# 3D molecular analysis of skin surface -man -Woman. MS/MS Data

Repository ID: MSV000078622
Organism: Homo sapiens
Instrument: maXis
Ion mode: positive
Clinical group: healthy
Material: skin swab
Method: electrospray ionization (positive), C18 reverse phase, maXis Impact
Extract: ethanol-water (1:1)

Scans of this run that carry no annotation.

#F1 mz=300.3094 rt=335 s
          Mass  Abundance [%]
       104.075             21
       123.120             20
       144.036             10
       149.057             16
       170.125             18
       229.088             18
       252.204             13
       252.267             32
       253.265             17
       256.268             14
       257.245             12
       259.108             19
       264.274             15
       265.166             16
       265.260             12
       279.223             15
       281.059             13
       282.278            100
       283.165             10
       283.225             12
       283.284             51
       285.285             19

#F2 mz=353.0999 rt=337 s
          Mass  Abundance [%]
       123.947             27
       123.985             22
       135.933             26
       220.067             12
       244.019             21
       245.227             16
       249.179             21
       256.004             34
       256.989             30
       273.118             37
       292.190             27
       308.271             17
       311.122            100
       312.116             20
       312.148             15
       313.133             19
       313.302             21
       344.412             20
       351.092             13
       351.208             21
       351.264             27

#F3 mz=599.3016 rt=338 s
          Mass  Abundance [%]
        97.885             31
       109.919             51
       142.941             30
       176.018             46
       227.122             41
       255.997             34
       271.004             29
       311.122            100
       312.151             45
       341.203             53
       345.088             35
       351.812             29
       352.144             33
       357.125             34
       413.087             34
       479.678             38
       507.051             38
       517.333             39
       520.157             33
       580.843             35
       596.317             35
       597.119             40

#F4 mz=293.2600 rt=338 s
          Mass  Abundance [%]
        80.071             22
       133.060             19
       160.132            100
       160.155              7
       161.139             31
       197.013             28
       219.108             32
       221.134             17
       221.785             12
       229.163             31
       235.102             23
       252.061             15
       267.117             20
       273.212             44

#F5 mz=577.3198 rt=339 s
          Mass  Abundance [%]
       209.118             25
       267.006             33
       282.743             19
       287.164             34
       309.226             22
       311.126            100
       312.123             47
       313.110             29
       323.114             18
       366.048             20
       388.253             23
       399.238             23
       459.301             20
       464.725             20
       479.199             21
       515.312             29
       533.536             19
       534.239             18
       559.362             27
       574.291             19
       575.326             20
       575.374             22

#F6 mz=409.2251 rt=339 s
          Mass  Abundance [%]
       122.098             65
       139.981             58
       140.953             94
       158.964            100
       163.001             48
       168.068             62
       175.108             92
       179.985             48
       303.229             98
       330.145             73
       333.128             63
       343.132             90
       347.058             90
       348.940             73
       366.128             92
       367.115             81
       370.111             87
       389.194             63
       389.795             81
       406.825             65
       407.229            100
       407.275             60

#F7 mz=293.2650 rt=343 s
          Mass  Abundance [%]
        95.088             24
       114.091             24
       123.025             31
       142.124             23
       160.133            100
       161.131             25
       198.191             14
       205.032             25
       211.097             16
       211.988             19
       221.116             17
       231.207             20
       249.038             21
       251.162             32
       273.217             27
       277.219              9

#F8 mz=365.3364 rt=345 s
          Mass  Abundance [%]
       129.014             81
       139.854            100
       179.001             68
       206.022             79
       252.893             72
       256.246             70
       267.163             68
       281.136             77
       302.765             36
       304.923             96
       305.103             83
       314.759             72
       319.116             83
       319.191             30
       343.180             94

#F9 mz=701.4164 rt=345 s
          Mass  Abundance [%]
       188.097             77
       204.030             95
       225.141             64
       279.154             70
       304.297             66
       323.211             77
       396.980             82
       409.048             68
       410.067             68
       423.367             70
       426.978             70
       470.358            100
       497.387             70
       614.725             70
       615.061             70
       615.155             66
       619.214             86
       619.664             71
       691.310             70
       698.409             66
       699.370             66
       699.449             70

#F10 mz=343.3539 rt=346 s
          Mass  Abundance [%]
       105.042             75
       111.952             55
       139.107             53
       154.101             42
       154.967             42
       196.067             39
       209.112             51
       235.995             40
       238.213             42
       240.235             44
       243.153             58
       255.874             68
       257.107             44
       260.963             44
       272.810             37
       275.168             53
       279.147             49
       282.277            100
       283.287             81
       293.910             40
       326.308             41
       337.183             55

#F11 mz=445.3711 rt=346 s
          Mass  Abundance [%]
       140.995             52
       159.064             72
       211.132             87
       232.052             55
       241.047             44
       275.158             58
       279.230             44
       303.926             54
       313.196             49
       323.142             68
       326.978             54
       345.211             56
       356.133             44
       363.259             51
       374.927             45
       387.344             45
       395.755             79
       402.111             69
       403.081             44
       441.258             46
       443.217             44
       443.250            100

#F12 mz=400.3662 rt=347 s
          Mass  Abundance [%]
       119.075             40
       125.095             46
       151.075             12
       217.794             39
       229.908             48
       230.110             37
       271.116             74
       279.759             33
       281.250            100
       281.783             43
       283.282             31
       319.959             55
       321.142             37
       338.906             53
       353.083             53
       355.210             26
       358.680             93
       367.745             58
       382.915             35
       388.418             42

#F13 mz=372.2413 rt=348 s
          Mass  Abundance [%]
       139.071             74
       162.024             67
       188.818             71
       197.091             95
       207.180             78
       210.155             81
       227.044             79
       238.262             10
       255.221             50
       268.256             60
       285.268             81
       302.072            100
       305.979             52
       313.175             66
       330.112             71
       330.861             57
       354.715             79
       359.204             74

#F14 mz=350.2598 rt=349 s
          Mass  Abundance [%]
       140.039            100
       141.047             18
       141.947             16
       210.028             22
       218.178             18
       228.970             16
       270.176              5
       286.914             20
       297.194             12
       311.136              5
       329.176             22
       338.836             12

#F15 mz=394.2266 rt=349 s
          Mass  Abundance [%]
       168.995             74
       202.028            100
       211.097             40
       274.159             60
       288.760             90
       289.167             82
       299.195             68
       300.998             52
       301.962             82
       305.976             47
       308.987             58
       322.734             63
       323.264             45
       338.708             84
       342.675             90
       347.169             58
       364.238             40
       373.141             40
       375.972             84
       388.190             65
       391.825             48
       392.262             53

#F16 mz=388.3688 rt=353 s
          Mass  Abundance [%]
       150.098             33
       177.121             54
       183.127             42
       186.240             47
       195.062             56
       224.938             48
       269.000             40
       269.246            100
       270.245             58
       291.065             38
       317.238             47
       324.854             39
       327.096             52
       332.655             51
       341.140             48
       343.117             53
       344.911             44
       349.163             58
       351.301             32
       354.194             71
       354.745             40
       367.160             38

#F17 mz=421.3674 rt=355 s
          Mass  Abundance [%]
       179.107             62
       199.982             58
       203.053             55
       229.121             82
       292.197             49
       296.307            100
       299.956             80
       318.281             49
       320.299             88
       336.171             51
       345.144             75
       353.696             20
       359.216             52
       362.948             62
       363.327             42
       379.147             48
       399.791             34
       406.934             68
       412.456             54

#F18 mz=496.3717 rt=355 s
          Mass  Abundance [%]
       113.100             60
       125.095             60
       167.143             41
       183.138             54
       184.076            100
       184.939             41
       209.109             36
       311.926             35
       313.267             52
       315.005             36
       330.188             60
       331.285             34
       381.258             43
       381.289             34
       390.078             45
       397.209             38
       431.290             42
       437.741             47
       461.812             43
       464.163             43
       477.337             36
       493.334             34

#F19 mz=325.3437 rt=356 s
          Mass  Abundance [%]
        98.983             57
        99.008             84
       123.118             69
       132.988             79
       133.897             76
       141.102             71
       141.168             83
       142.940             95
       148.974            100
       154.143             90
       155.111             78
       155.185             74
       181.175             76
       253.235             71
       260.986             71
       267.271             78
       267.280             90
       277.225             71
       281.292             95
       286.274             64
       296.307             59
       306.129             78

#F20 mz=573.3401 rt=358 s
          Mass  Abundance [%]
       124.051             26
       156.985             22
       196.980             21
       208.928             25
       296.962             22
       313.272            100
       346.136             24
       360.847             25
       385.224             29
       393.250             22
       458.994             22
       480.804             22
       534.976             35
       537.294             44
       549.647             27
       555.302             22
       557.105             25
       557.340             28
       570.333             32
       570.440             33
       570.825             28
       571.278             22

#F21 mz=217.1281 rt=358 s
          Mass  Abundance [%]
       139.008             43
       148.019             57
       189.925             67
       195.124            100
       204.801             51
       215.094             57

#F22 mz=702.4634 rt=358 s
          Mass  Abundance [%]
       155.106             63
       231.122             98
       295.225             75
       297.178             61
       329.874             81
       348.981             61
       357.144             64
       363.206             61
       375.074             81
       390.987             76
       401.233             61
       457.895             63
       471.727             75
       553.256             73
       646.273             75
       657.850             80
       666.293             71
       667.352             64
       669.410             85
       687.466             88
       698.402             88
       700.328            100

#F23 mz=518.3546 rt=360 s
          Mass  Abundance [%]
       104.112             58
       149.923             52
       169.083             65
       175.074             62
       189.070             58
       195.146             68
       201.129             68
       211.132             70
       294.173             52
       314.997             57
       333.211             55
       370.321             57
       371.250             61
       371.329             64
       394.888             65
       400.978             91
       461.222             68
       501.135             55
       509.999             68
       511.267             55
       515.258            100
       515.380             54

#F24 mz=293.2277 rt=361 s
          Mass  Abundance [%]
        79.896             22
       118.991             18
       128.064             19
       134.997             13
       137.095             19
       142.122             12
       158.959             14
       160.132            100
       161.048              9
       161.086              9
       161.142             23
       203.138             14
       216.767             16
       258.935             14
       273.184             14
       273.214             32
       291.204             19

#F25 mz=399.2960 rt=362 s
          Mass  Abundance [%]
        93.071             29
       105.853             20
       163.110             19
       225.126             21
       245.062             19
       296.081             22
       296.292            100
       315.896             24
       317.231             29
       319.119             19
       332.950             25
       336.138             18
       337.146             30
       352.130             20
       358.146             27
       360.137             19
       379.298             18
       380.314             30
       381.285             22
       397.235             28
       397.332             21
       397.745             27

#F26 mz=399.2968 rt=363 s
          Mass  Abundance [%]
        93.078             52
        99.006             35
       154.930             57
       212.949             57
       241.236             48
       248.717             37
       267.166             71
       296.043             68
       296.295            100
       296.326             77
       334.892             49
       336.365             57
       337.146             57
       338.342             60
       342.204             52
       350.735             53
       351.227             57
       356.182             63
       357.153             59
       382.834             45
       397.190             69
       397.257             39

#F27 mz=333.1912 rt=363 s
          Mass  Abundance [%]
        95.051              7
       151.009             14
       153.016             18
       253.071             21
       253.213            100
       253.248              7
       254.213             12
       272.255             16
       310.943             17
       313.168             13
       315.236             15
       319.195             17
       331.205             16
       331.651             20

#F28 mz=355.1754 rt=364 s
          Mass  Abundance [%]
        99.048             44
       142.939             53
       153.043             56
       164.011             47
       170.097             51
       185.047             44
       195.099             40
       205.100             48
       215.982             40
       227.062             44
       252.747             53
       291.204             41
       296.307             52
       309.236             41
       313.181             58
       315.002             41
       332.311            100
       338.339             62
       339.276             40
       345.995             47
       353.184             49
       353.265             45

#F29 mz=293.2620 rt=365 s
          Mass  Abundance [%]
       114.896              6
       115.977             15
       142.134             21
       160.133            100
       160.171             21
       161.134             14
       216.184             13
       235.051             13
       270.988             16
       273.215             16
       291.194             17

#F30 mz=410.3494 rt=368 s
          Mass  Abundance [%]
        95.128             67
       114.089             58
       132.109            100
       222.177             73
       245.221             67
       251.162             65
       310.312             67
       324.905             69
       333.164             75
       349.134             73
       353.012             80
       355.120             69
       355.165             47
       356.220             47
       358.722             44
       369.204             31
       371.160             76
       372.158             31
       386.815             47

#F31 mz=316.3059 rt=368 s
          Mass  Abundance [%]
       106.013             94
       106.085            100
       122.032             85
       152.962             83
       174.937             75
       191.150             68
       203.104             92
       213.059             89
       241.072             75
       255.231             45
       258.968             66
       268.292             81
       269.261             70
       277.040             60
       302.197            100
       306.161             55

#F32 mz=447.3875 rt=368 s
          Mass  Abundance [%]
       207.911             23
       215.147             23
       266.136             12
       269.007             17
       282.151             31
       320.889             28
       340.182             35
       363.202             43
       365.109             27
       365.135             27
       368.169             22
       373.257             35
       385.220             33
       389.364             34
       390.956             26
       405.238             12
       407.135             25
       409.169             32
       418.667             31
       427.155             30
       445.315            100
       445.385             15

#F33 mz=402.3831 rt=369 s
          Mass  Abundance [%]
        81.083             18
       194.058             31
       222.931             29
       230.898             25
       235.087             21
       271.080             25
       283.260            100
       284.257             18
       285.261             27
       285.880             21
       302.962             18
       315.002             21
       326.050             29
       332.953             17
       338.159             18
       356.242             23
       358.194             23
       363.092             29
       368.684             26
       379.957             17
       387.171             20
       400.380             22

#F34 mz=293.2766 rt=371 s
          Mass  Abundance [%]
        96.080             31
        98.986             27
       103.127             15
       141.106             10
       157.067             13
       158.119             25
       160.134             66
       160.183             10
       171.120             31
       197.927             29
       220.170             36
       229.015             25
       229.069              6
       237.212             30
       273.215             73
       273.987             10
       275.769             25
       291.122             22
       291.187            100
       291.225             36
       293.279             60

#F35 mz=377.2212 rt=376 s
          Mass  Abundance [%]
       195.032              7
       228.065              7
       236.068              8
       279.886              7
       288.159              6
       294.993              4
       297.238            100
       298.241             21
       298.264              8
       299.264              7
       299.922              6
       317.213              9
       340.127             11
       347.218              7
       375.243              4
       375.343              4

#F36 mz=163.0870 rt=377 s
          Mass  Abundance [%]
       102.081             77
       105.034            100
       121.966             49
       123.043              9
       144.001             38
       145.084             54
       146.087             46
       147.083             30
       161.106             85

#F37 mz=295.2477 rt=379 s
          Mass  Abundance [%]
       119.101             22
       135.117             16
       147.064             18
       147.112             24
       151.112             21
       158.052             20
       160.132             43
       161.126             14
       170.988             23
       177.176             22
       189.130             13
       196.960             19
       199.150             19
       217.189             25
       249.220             16
       257.257             18
       264.133             19
       277.209             20
       293.136             17
       293.174             15
       293.244            100
       295.246             17

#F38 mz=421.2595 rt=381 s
          Mass  Abundance [%]
       101.010              9
       150.013              8
       151.109              6
       206.919              8
       208.017              7
       213.105              8
       245.944             11
       266.931              8
       276.169              7
       291.843              9
       305.197              8
       337.193              6
       340.975              8
       341.263            100
       341.321              9
       342.262              8
       343.272              7
       347.262              8
       360.975              7
       361.274              9
       384.712              9
       393.008              8

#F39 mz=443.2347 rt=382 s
          Mass  Abundance [%]
       115.967             59
       142.940             72
       144.936             68
       195.071             56
       225.153             56
       275.184             59
       277.179             61
       278.014             73
       284.264             65
       309.674             58
       319.237             63
       327.266             55
       332.931             56
       333.178             52
       343.279             70
       357.001             59
       358.009             89
       363.249            100
       364.888             65
       367.298             61
       401.113             56
       441.299             54

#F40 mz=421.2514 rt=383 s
          Mass  Abundance [%]
       146.953              5
       162.996              4
       257.873              4
       260.966              6
       261.002              6
       307.932              4
       313.270              6
       316.013              4
       335.361              5
       335.868              6
       337.135              4
       341.266            100
       342.268             35
       343.270              5
       344.169              6
       345.836              4
       355.007              5
       355.262              6
       379.092              6
       394.220              5
       404.244              4
       419.213              6

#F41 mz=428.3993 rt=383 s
          Mass  Abundance [%]
        99.044             14
       105.066             12
       107.085             14
       135.154             11
       157.085             11
       184.071             11
       245.133             11
       257.158             15
       276.199             15
       283.081             11
       289.739             14
       296.293             12
       309.152             11
       309.278            100
       310.274             44
       311.282             14
       348.286             13
       379.352             13
       389.159             12
       410.425             17
       412.318             12
       423.322             15

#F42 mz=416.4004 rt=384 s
          Mass  Abundance [%]
        95.089             20
       109.102             17
       111.084             42
       135.002             14
       222.105             13
       263.125             14
       274.070             17
       293.174             14
       297.277            100
       298.284             23
       299.980             10
       304.217             16
       319.301             21
       323.189             16
       334.131              7
       341.214             11
       373.140             14
       381.277              9
       413.758              6
       414.332             18
       414.358             14

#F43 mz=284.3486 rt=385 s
          Mass  Abundance [%]
       149.132             68
       151.009             80
       167.143            100
       222.224             74
       229.036            100
       246.231             68
       247.191             78
       259.800             88
       268.292             70
       279.992             84

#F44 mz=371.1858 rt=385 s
          Mass  Abundance [%]
       115.077             68
       125.102             84
       197.086             60
       232.747             48
       258.788             49
       270.196             70
       270.906             51
       272.077             71
       281.693            100
       283.264             84
       310.303             60
       313.319             63
       328.191             65
       345.099             54
       347.195             51
       365.439             54
       369.184             71
       369.234             70
       369.268             76
       369.305             65
       369.316             79
       369.370             56

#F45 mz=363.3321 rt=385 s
          Mass  Abundance [%]
       106.084             64
       133.085             58
       177.107             48
       195.126             55
       197.052             32
       213.221             46
       232.079             46
       280.885             40
       292.860             65
       294.931             44
       301.129             54
       303.156             54
       305.256             55
       319.290             43
       361.109            100

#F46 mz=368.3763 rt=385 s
          Mass  Abundance [%]
       154.071             42
       204.960             33
       209.046             35
       227.230             26
       266.249             41
       267.230             56
       298.328             53
       309.190             17
       310.311             25
       313.763             30
       327.196            100
       328.202             64
       329.198             32
       329.248             31
       345.208             83
       346.214             43
       349.249             37
       350.344             42
       365.131             41
       365.348             32
       366.143             37
       366.718             53

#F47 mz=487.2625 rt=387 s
          Mass  Abundance [%]
       183.135             57
       195.138             50
       196.145             47
       226.942             47
       240.982             47
       279.054             49
       283.251             47
       299.091             48
       300.939             52
       317.178             53
       323.214             52
       339.239             62
       367.161             55
       383.154             83
       383.277             54
       437.537             48
       443.392             50
       443.878             63
       448.233             50
       455.539             54
       479.265             51
       485.320            100

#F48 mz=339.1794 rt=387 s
          Mass  Abundance [%]
       142.937            100
       149.138             36
       175.111             36
       182.033             25
       248.102             35
       257.896             36
       264.916             27
       268.308             12
       270.985             34
       278.977             25
       281.162             36
       296.290             17
       299.288             31
       301.138             71
       317.203             29
       321.244             28
       324.309             34
       335.161             48
       337.100             33

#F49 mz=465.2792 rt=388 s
          Mass  Abundance [%]
       136.932             16
       168.998             11
       210.961             12
       248.049             10
       339.151             14
       344.158             13
       367.214             16
       385.289            100
       386.294             13
       387.293             10
       387.320             17
       406.171             12
       407.182             15
       424.141             17
       425.187             10
       443.082             14
       443.246             12
       447.256             13
       450.291             13
       457.307             16
       463.315             11
       463.735             13

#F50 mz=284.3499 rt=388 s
          Mass  Abundance [%]
        95.088            100
       163.108             91
       169.161             83
       173.155             66
       184.174             66
       209.181             49
       220.200             81
       265.133             40

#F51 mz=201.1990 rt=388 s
          Mass  Abundance [%]
        97.993             85
       157.992             61
       158.964             94
       166.857             85
       170.115            100
       181.153             63
       183.917             11
       185.126             57
       191.100             81

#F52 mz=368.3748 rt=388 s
          Mass  Abundance [%]
       106.078             84
       107.085             69
       211.103             34
       216.055             27
       226.064             71
       257.143             77
       280.155             48
       299.939             60
       310.308            100
       327.190             63
       328.202             61
       329.715             79
       357.200             71
       366.126             39
       366.204             47
       366.303             61

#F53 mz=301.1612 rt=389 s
          Mass  Abundance [%]
       143.104             75
       163.077             52
       171.003             84
       187.988             27
       192.078             57
       206.027             95
       208.845             14
       217.198             55
       220.935            100
       243.022             59
       245.080             68
       257.241             75
       275.164             68
       279.895             75
       280.908             45
       281.242             29
       285.295             87
       297.799             21
       299.157             55
       299.184             45
       299.356             82

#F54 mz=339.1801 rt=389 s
          Mass  Abundance [%]
       134.997             35
       142.935             28
       142.980             11
       150.953             40
       202.863             31
       258.967             27
       265.162             29
       265.765             31
       273.181             35
       279.047             38
       279.160             28
       287.892             34
       301.139            100
       301.212             25
       305.242             25
       306.091             53
       333.738             23
       336.277              8
       337.131              7
       337.164             31
       337.197             18

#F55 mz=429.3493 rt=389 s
          Mass  Abundance [%]
       151.121             35
       159.117             50
       181.786             41
       209.852             29
       216.837             47
       242.216             48
       284.687             47
       296.293             33
       301.139             43
       304.089             50
       309.279            100
       310.287             45
       339.151             32
       371.167             36
       390.153             39
       391.089             44
       408.782             41
       410.357             42
       411.995             27
       426.349             40
       426.949             35
       427.233             42

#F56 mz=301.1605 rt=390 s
          Mass  Abundance [%]
       112.055             55
       116.918             49
       125.089             32
       152.991             60
       182.073             94
       192.188             83
       205.043            100
       227.053             74
       239.235             53
       245.077             85
       258.254             66
       259.211             43
       259.262             81
       261.153             17
       265.221            100
       285.782             83
       292.176             77
       299.233             30
       299.308             53

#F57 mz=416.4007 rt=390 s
          Mass  Abundance [%]
        92.014             13
       107.088             14
       110.950             14
       144.948             16
       149.023             12
       178.030             13
       199.130             19
       213.158             16
       242.839             15
       245.077             16
       297.236             16
       297.278            100
       298.281             27
       299.291             16
       314.243             15
       322.938             19
       326.906             15
       333.140             14
       412.779             13
       413.273             15
       414.188             13
       414.260             14

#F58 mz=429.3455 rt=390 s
          Mass  Abundance [%]
       118.115             16
       122.882             19
       154.091             20
       207.074             22
       232.179             19
       263.105             20
       299.129             18
       301.274             20
       309.278             38
       309.908             16
       310.279             20
       324.327            100
       325.323             32
       326.334             18
       335.285             21
       341.207             24
       350.418             25
       366.928             17
       367.939             18
       386.314             17
       387.132             16
       427.387             71

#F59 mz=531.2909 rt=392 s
          Mass  Abundance [%]
       125.135             29
       175.085             26
       177.113             30
       200.126             40
       217.048             29
       252.843             28
       283.173             42
       343.210             25
       383.281             31
       411.313             30
       412.853             31
       427.293             26
       432.328             26
       437.246             26
       451.358            100
       452.367             44
       456.304             28
       472.350             33
       507.284             31
       529.215             29
       529.312             31
       529.441             33

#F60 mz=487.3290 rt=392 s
          Mass  Abundance [%]
       124.993             19
       133.090             20
       145.022             19
       170.094             27
       170.203             22
       173.081             22
       217.145             25
       221.136             42
       239.150             32
       255.975             17
       258.241             20
       266.045             18
       281.256             28
       318.107             21
       343.217             18
       347.147             22
       407.336            100
       408.344             29
       408.413             25
       418.513             19
       485.290             96
       485.787             39
